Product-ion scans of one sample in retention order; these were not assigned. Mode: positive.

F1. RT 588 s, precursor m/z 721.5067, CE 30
strong (>30%): 59.061

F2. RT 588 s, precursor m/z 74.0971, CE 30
strong (>30%): 74.097
medium (5-30%): 56.050 58.066 59.074
weak (<5%): 57.034 57.045

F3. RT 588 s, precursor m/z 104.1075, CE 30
strong (>30%): 60.082 104.107
medium (5-30%): 58.066
weak (<5%): 59.074

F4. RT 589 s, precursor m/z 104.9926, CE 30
strong (>30%): 59.069 60.081 61.085
medium (5-30%): 58.066 59.063

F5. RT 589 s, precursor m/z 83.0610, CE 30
strong (>30%): 83.061
weak (<5%): 55.030 56.050

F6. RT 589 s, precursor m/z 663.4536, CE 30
strong (>30%): 439.203 495.266
medium (5-30%): 383.141 551.329
weak (<5%): 57.071

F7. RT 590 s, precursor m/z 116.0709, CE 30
strong (>30%): 70.066
medium (5-30%): 116.071

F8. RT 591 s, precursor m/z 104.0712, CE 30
strong (>30%): 58.066 60.082
weak (<5%): 59.074 104.071

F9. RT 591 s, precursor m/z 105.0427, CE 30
strong (>30%): 59.069 60.082 61.085
medium (5-30%): 58.066

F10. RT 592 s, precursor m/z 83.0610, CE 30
strong (>30%): 83.061
medium (5-30%): 56.050

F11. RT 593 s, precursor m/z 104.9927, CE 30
strong (>30%): 59.069 60.082 61.085
medium (5-30%): 58.066
weak (<5%): 59.063

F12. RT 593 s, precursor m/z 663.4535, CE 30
strong (>30%): 439.204 495.266
medium (5-30%): 383.141 551.329
weak (<5%): 57.071

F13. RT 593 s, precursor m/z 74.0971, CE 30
strong (>30%): 74.097
medium (5-30%): 56.050
weak (<5%): 57.034 57.045 58.066 59.074

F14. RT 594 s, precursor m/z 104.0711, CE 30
strong (>30%): 60.082
medium (5-30%): 58.066
weak (<5%): 59.074 104.071

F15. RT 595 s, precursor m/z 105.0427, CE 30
strong (>30%): 60.082 61.085
medium (5-30%): 58.066 59.069 61.079
weak (<5%): 59.063

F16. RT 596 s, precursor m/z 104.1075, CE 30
strong (>30%): 60.082 104.108
medium (5-30%): 58.066
weak (<5%): 59.074

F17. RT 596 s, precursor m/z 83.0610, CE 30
strong (>30%): 83.061
medium (5-30%): 56.050

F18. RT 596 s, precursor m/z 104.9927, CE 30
strong (>30%): 60.082 61.085
medium (5-30%): 58.066 59.069

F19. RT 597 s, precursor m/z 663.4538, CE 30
strong (>30%): 439.203 495.266
medium (5-30%): 383.141 551.329
weak (<5%): 57.071

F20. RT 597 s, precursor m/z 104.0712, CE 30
strong (>30%): 60.082
medium (5-30%): 58.066
weak (<5%): 59.074 104.071

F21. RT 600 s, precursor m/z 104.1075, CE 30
strong (>30%): 60.082 104.108
medium (5-30%): 58.066
weak (<5%): 59.074

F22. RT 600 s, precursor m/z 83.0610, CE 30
strong (>30%): 83.061
medium (5-30%): 56.050

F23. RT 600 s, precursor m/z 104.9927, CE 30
strong (>30%): 60.082 61.085
medium (5-30%): 58.066 59.069

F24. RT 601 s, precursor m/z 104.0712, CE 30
strong (>30%): 60.082
medium (5-30%): 58.066
weak (<5%): 59.074

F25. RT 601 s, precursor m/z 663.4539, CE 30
strong (>30%): 439.203 495.266
medium (5-30%): 383.141 551.329
weak (<5%): 57.071

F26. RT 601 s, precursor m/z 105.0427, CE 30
strong (>30%): 60.082 61.085
medium (5-30%): 58.066 59.069

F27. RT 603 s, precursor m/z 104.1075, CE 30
strong (>30%): 60.082 104.108
medium (5-30%): 58.066
weak (<5%): 59.074

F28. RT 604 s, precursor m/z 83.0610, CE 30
strong (>30%): 83.061
weak (<5%): 55.030 56.050 81.012 81.014

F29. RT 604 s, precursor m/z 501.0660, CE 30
strong (>30%): 126.022
medium (5-30%): 251.037

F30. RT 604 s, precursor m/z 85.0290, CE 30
strong (>30%): 85.029
medium (5-30%): 57.034

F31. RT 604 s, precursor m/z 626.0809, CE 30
strong (>30%): 126.022 251.037

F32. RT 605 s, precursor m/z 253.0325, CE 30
strong (>30%): 126.022 128.018
medium (5-30%): 128.026
weak (<5%): 108.012 110.008 127.026

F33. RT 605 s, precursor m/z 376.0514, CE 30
strong (>30%): 126.022
weak (<5%): 251.037

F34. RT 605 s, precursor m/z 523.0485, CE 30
strong (>30%): 148.004
medium (5-30%): 273.019
weak (<5%): 189.031

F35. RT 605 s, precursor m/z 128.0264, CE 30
strong (>30%): 110.008
medium (5-30%): 128.026
weak (<5%): 59.972 85.891 108.012 110.992

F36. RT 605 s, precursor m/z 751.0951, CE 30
strong (>30%): 126.022 251.037
weak (<5%): 376.051 501.066

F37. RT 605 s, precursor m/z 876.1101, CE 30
strong (>30%): 251.037
medium (5-30%): 126.022 376.052
weak (<5%): 501.066

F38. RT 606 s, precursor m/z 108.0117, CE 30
strong (>30%): 108.012
medium (5-30%): 61.092

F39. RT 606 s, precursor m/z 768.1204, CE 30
strong (>30%): 126.022 251.037
medium (5-30%): 376.052 501.065
weak (<5%): 184.073 215.275 360.435 543.814 626.082 724.787

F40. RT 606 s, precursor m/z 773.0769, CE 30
strong (>30%): 148.004 273.019 398.033

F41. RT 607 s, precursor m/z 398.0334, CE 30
strong (>30%): 148.004
weak (<5%): 189.031 273.006 291.016 314.032

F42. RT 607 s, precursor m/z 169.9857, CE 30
strong (>30%): 169.986
medium (5-30%): 128.018 129.021
weak (<5%): 110.008 111.011 128.026 129.015 129.029

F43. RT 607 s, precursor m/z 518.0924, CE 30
strong (>30%): 126.022 251.037
medium (5-30%): 104.107 459.248
weak (<5%): 86.097 146.982 313.274

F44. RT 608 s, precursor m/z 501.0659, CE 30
strong (>30%): 126.022
medium (5-30%): 251.037

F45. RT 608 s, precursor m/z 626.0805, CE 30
strong (>30%): 126.022 251.037

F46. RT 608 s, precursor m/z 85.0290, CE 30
strong (>30%): 85.029
medium (5-30%): 57.034

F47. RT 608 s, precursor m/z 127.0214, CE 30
strong (>30%): 109.015 127.021
medium (5-30%): 109.011
weak (<5%): 63.935 79.928 81.045 108.012 109.995 109.999 110.008

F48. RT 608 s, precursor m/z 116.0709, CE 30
strong (>30%): 70.066
medium (5-30%): 116.071

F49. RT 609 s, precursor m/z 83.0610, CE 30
strong (>30%): 83.061
weak (<5%): 56.050 62.039 64.811 71.629 73.261

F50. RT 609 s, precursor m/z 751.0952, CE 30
strong (>30%): 126.022 251.037
weak (<5%): 376.051 501.066

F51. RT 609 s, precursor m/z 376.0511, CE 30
strong (>30%): 126.022
weak (<5%): 251.037

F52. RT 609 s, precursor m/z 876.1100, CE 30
strong (>30%): 251.037
medium (5-30%): 126.022 376.051
weak (<5%): 501.066

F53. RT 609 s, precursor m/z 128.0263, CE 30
strong (>30%): 110.008
medium (5-30%): 108.012 128.026
weak (<5%): 53.995 110.992 114.041

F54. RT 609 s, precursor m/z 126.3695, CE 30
strong (>30%): 108.012
weak (<5%): 82.014 108.996

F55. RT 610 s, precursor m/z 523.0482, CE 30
strong (>30%): 148.004
medium (5-30%): 273.019
weak (<5%): 189.030

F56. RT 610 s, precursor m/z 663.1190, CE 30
strong (>30%): 288.075 440.207 495.266 496.270
medium (5-30%): 126.022 270.064 271.068 289.078 439.203 552.333

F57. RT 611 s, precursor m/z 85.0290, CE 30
strong (>30%): 85.029
medium (5-30%): 57.034

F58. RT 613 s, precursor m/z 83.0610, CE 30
strong (>30%): 83.061
weak (<5%): 55.055 56.050

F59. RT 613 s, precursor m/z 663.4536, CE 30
strong (>30%): 439.203 495.266
medium (5-30%): 383.141 551.329
weak (<5%): 57.071 126.022 270.064 288.075

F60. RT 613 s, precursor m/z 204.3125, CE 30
strong (>30%): 85.029
medium (5-30%): 60.082 145.050
weak (<5%): 144.102

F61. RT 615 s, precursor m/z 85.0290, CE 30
strong (>30%): 85.029
medium (5-30%): 57.034
weak (<5%): 56.050 68.050

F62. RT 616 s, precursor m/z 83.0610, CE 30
strong (>30%): 83.061
weak (<5%): 56.050

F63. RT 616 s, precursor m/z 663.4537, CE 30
strong (>30%): 439.204 495.266
medium (5-30%): 383.141 551.329
weak (<5%): 57.071

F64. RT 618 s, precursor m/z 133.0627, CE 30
strong (>30%): 87.064
medium (5-30%): 68.050 69.054 86.061
weak (<5%): 70.066 71.069 72.053 97.085 115.059 115.095

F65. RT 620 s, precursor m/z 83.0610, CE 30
strong (>30%): 83.061
weak (<5%): 56.050

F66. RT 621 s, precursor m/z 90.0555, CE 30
strong (>30%): 72.081 90.056
medium (5-30%): 58.066
weak (<5%): 70.066 73.089

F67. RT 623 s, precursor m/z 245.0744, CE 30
strong (>30%): 184.090 245.075
medium (5-30%): 158.081 175.108 228.081
weak (<5%): 125.017 140.107 142.032 185.128 230.090

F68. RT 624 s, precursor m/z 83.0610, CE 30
strong (>30%): 83.061
weak (<5%): 55.030 56.050

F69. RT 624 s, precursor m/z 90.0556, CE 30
strong (>30%): 90.056
medium (5-30%): 72.081
weak (<5%): 58.066

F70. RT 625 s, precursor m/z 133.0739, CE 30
strong (>30%): 90.056 91.059
medium (5-30%): 133.074
weak (<5%): 64.947 87.056 88.059 115.070 116.054

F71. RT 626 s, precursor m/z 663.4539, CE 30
strong (>30%): 439.204 495.266
medium (5-30%): 383.141 551.329
weak (<5%): 57.071 607.390

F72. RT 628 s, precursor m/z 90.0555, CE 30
strong (>30%): 72.081 90.056
medium (5-30%): 58.066 73.089

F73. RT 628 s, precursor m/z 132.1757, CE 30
strong (>30%): 90.056
weak (<5%): 87.056 114.067 115.050

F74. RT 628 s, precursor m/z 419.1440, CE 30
strong (>30%): 132.077
medium (5-30%): 90.056
weak (<5%): 111.044

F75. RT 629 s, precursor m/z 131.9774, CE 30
strong (>30%): 90.056
weak (<5%): 86.072 87.056 114.066 115.051

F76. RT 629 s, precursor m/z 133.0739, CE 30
strong (>30%): 90.056 91.059
medium (5-30%): 133.074
weak (<5%): 57.960 86.986 87.056 88.059 109.907 115.070 116.054

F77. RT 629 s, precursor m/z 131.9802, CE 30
strong (>30%): 90.056
weak (<5%): 86.072 87.056 114.066 115.051

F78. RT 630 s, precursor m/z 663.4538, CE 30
strong (>30%): 439.203 495.266
medium (5-30%): 383.141 551.329
weak (<5%): 57.071

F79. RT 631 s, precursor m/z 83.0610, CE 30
strong (>30%): 83.061
weak (<5%): 55.030 56.050

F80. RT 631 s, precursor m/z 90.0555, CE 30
strong (>30%): 72.081 90.056
medium (5-30%): 58.066 70.066

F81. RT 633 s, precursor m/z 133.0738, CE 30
strong (>30%): 90.056 91.059
medium (5-30%): 133.074
weak (<5%): 75.944 87.056 87.075 88.059 115.070

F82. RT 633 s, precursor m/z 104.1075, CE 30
strong (>30%): 60.082 104.108
medium (5-30%): 58.066
weak (<5%): 59.074

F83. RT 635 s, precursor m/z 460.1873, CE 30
strong (>30%): 186.106 187.110 230.096 231.100
medium (5-30%): 60.082 127.033 184.090 186.086 313.114 329.109

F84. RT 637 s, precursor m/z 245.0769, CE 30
strong (>30%): 184.091
medium (5-30%): 60.082 125.017 142.020 186.033 186.070 201.093 228.080
weak (<5%): 58.066 141.012

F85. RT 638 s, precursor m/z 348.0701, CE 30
strong (>30%): 136.062
weak (<5%): 59.061 97.029 161.092

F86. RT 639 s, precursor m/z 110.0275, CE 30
strong (>30%): 92.017 110.027
weak (<5%): 52.411 52.930 55.849 60.810 70.376 71.197 78.493

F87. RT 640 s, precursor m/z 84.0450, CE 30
strong (>30%): 56.050 84.045
weak (<5%): 53.003

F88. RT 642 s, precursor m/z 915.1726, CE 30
strong (>30%): 162.022 179.049 233.059 308.091
medium (5-30%): 76.022 130.050 144.011
weak (<5%): 186.076 245.059 291.065

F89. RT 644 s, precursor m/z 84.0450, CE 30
strong (>30%): 56.050 84.045
weak (<5%): 53.003 67.990

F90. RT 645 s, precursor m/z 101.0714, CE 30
strong (>30%): 84.045 101.071
medium (5-30%): 56.050 83.061

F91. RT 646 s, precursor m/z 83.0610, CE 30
strong (>30%): 56.050 83.061
weak (<5%): 54.035 66.035

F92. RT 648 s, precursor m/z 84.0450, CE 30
strong (>30%): 56.050 84.045
weak (<5%): 53.003 57.054

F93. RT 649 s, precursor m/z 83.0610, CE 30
strong (>30%): 83.061
medium (5-30%): 56.050
weak (<5%): 54.035 55.030 66.034

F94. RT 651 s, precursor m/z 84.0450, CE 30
strong (>30%): 56.050 84.045
weak (<5%): 53.003 67.990

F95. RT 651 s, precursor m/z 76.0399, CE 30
strong (>30%): 58.066 59.074 76.040
weak (<5%): 54.008 56.050 58.996 62.523 67.063 68.029 69.883

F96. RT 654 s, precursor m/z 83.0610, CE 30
strong (>30%): 83.061
medium (5-30%): 56.050
weak (<5%): 55.030

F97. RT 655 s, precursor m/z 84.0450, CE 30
strong (>30%): 56.050 84.045
weak (<5%): 53.003 67.990

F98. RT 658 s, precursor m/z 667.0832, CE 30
strong (>30%): 136.062
medium (5-30%): 348.070
weak (<5%): 97.029

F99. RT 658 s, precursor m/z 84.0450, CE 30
strong (>30%): 56.050 84.045
weak (<5%): 53.003 55.055

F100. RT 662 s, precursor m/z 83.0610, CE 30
strong (>30%): 83.061
medium (5-30%): 56.050
weak (<5%): 54.035 55.030 55.055

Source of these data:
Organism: Mus musculus
Mass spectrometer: Thermo Q Exactive HF-X Orbitrap
Method: HILIC positive mode
Genotype: hepatic Pptc7 knockout
Material: Liver
Extract: acetonitrile/methanol/water 4/4/2
Treatment: fasting 18 h
Study: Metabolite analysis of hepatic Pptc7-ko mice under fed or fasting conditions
